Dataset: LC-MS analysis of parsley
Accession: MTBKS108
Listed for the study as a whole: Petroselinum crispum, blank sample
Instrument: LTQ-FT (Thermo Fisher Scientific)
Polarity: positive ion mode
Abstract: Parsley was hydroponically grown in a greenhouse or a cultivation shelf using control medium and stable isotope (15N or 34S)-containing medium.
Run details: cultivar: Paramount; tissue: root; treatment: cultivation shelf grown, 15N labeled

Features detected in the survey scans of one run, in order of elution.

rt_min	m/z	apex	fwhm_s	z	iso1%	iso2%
60.58	1035.318	4.1e5	35	1	52	28
60.58	801.272	3.6e5	30	1	42	-
60.68	787.294	2.8e5	24	1	41	-
60.68	791.317	1.7e5	24	1	38	14
60.97	803.287	4.5e5	30	1	43	-
61.45	455.253	2.9e6	20	1	25	4
61.45	454.256	1.6e5	20	-	-	-
61.53	641.265	1.8e6	20	1	32	11
61.53	731.296	7.4e5	25	1	38	14
61.53	640.267	1.8e5	20	-	-	-
61.69	787.294	3.7e5	25	1	38	18
61.78	281.224	4.6e5	19	1	18	-
61.93	803.290	2.1e6	19	1	40	16
61.93	802.291	4.3e5	22	-	-	-
62.00	599.254	1.6e5	38	-	-	-
62.05	569.141	4.2e5	19	1	34	-
62.05	519.212	2.6e5	19	-	-	-
62.05	517.718	2.3e5	19	-	-	-
62.05	317.171	2.0e5	15	-	-	-
62.05	516.974	1.9e5	19	-	-	-
62.05	675.748	1.9e5	19	-	-	-
62.10	569.243	1.5e8	19	1	31	9
62.10	568.248	1.6e7	19	-	-	-
62.10	1137.485	7.7e6	15	1	63	28
62.10	1136.486	1.4e6	15	-	-	-
62.10	1137.987	1.2e6	15	1	46	-
62.10	551.233	1.0e6	19	1	26	-
62.10	1422.111	5.1e5	11	2	94	-
62.10	1136.987	4.9e5	8	-	-	-
62.10	567.255	4.3e5	19	-	-	-
62.10	614.295	3.3e5	21	-	-	-
62.10	277.094	3.1e5	19	-	-	-
62.10	964.827	3.0e5	19	-	-	-
62.10	273.131	2.5e5	19	-	-	-
62.10	562.953	2.1e5	28	-	-	-
62.10	569.455	2.0e5	19	1	44	-
62.10	569.516	2.0e5	19	-	-	-
62.10	241.158	2.0e5	19	-	-	-
62.10	493.215	2.0e5	19	-	-	-
62.10	113.851	1.9e5	19	-	-	-
62.10	568.908	1.8e5	23	-	-	-
62.10	750.205	1.8e5	19	-	-	-
62.10	569.002	1.7e5	19	-	-	-
62.10	518.464	1.7e5	19	-	-	-
62.10	568.971	1.6e5	19	1	47	-
62.14	614.740	2.4e5	19	-	-	-
62.14	967.415	2.3e5	9	-	-	-
62.14	959.672	2.3e5	33	-	-	-
62.14	569.035	2.1e5	19	-	-	-
62.14	673.223	2.0e5	19	-	-	-
62.14	568.939	1.7e5	19	-	-	-
62.14	562.075	1.6e5	19	-	-	-
62.25	787.295	1.1e6	18	1	42	16
62.25	786.298	2.4e5	20	-	-	-
62.56	263.213	1.1e6	29	1	19	-
62.84	801.272	2.7e5	23	1	41	-
63.03	787.293	1.2e6	27	1	40	18
63.03	786.297	2.5e5	27	-	-	-
63.11	511.225	1.2e6	21	1	28	7
63.20	613.270	1.8e5	21	-	-	-
63.38	745.270	3.5e5	28	1	40	-
63.48	729.275	4.6e5	22	1	35	15
63.65	569.243	1.1e6	27	1	32	9
64.10	627.285	4.3e5	21	-	-	-
64.28	787.294	7.2e5	27	1	42	18
64.46	729.275	3.9e5	19	1	36	16
64.54	381.185	3.7e6	17	1	22	-
64.54	317.281	5.4e5	20	1	20	-
64.60	1337.684	2.1e5	14	1	75	35
64.65	501.144	1.0e6	20	1	22	5
64.65	957.504	3.7e5	20	1	48	16
64.70	974.531	3.7e5	19	1	87	34
65.03	571.259	6.4e5	20	1	31	-
65.12	599.254	5.8e5	26	1	30	-
65.38	567.228	3.3e5	27	1	33	-
65.38	569.242	3.2e5	33	1	26	-
65.94	673.291	1.6e5	21	-	-	-
66.03	755.322	1.9e6	21	1	38	13
66.03	754.325	3.0e5	21	-	-	-
66.11	667.238	1.7e5	20	-	-	-
66.37	387.315	4.8e5	20	1	26	-
66.45	569.243	2.8e5	50	1	34	9
67.10	599.254	1.8e5	25	1	30	-
67.34	637.306	4.9e6	20	1	36	11
67.34	636.308	5.3e5	20	-	-	-
67.34	635.290	2.6e5	20	-	-	-
67.61	625.283	3.7e5	22	1	33	-
67.61	1019.325	2.3e5	27	1	49	24
67.69	567.228	6.9e5	27	1	32	-
67.69	721.482	3.5e5	22	1	44	12
67.87	579.232	6.9e5	21	1	30	6
67.87	595.226	1.7e5	25	1	24	-
68.25	627.221	8.9e5	24	1	39	9
68.78	553.248	6.9e5	20	1	30	8
68.96	581.248	4.9e5	25	1	30	14
69.11	625.270	1.3e6	20	1	35	-
69.29	555.264	6.8e5	21	1	29	-
69.38	715.301	5.4e5	27	1	38	12
69.72	637.306	6.3e6	22	1	36	11
69.72	636.308	6.8e5	22	-	-	-
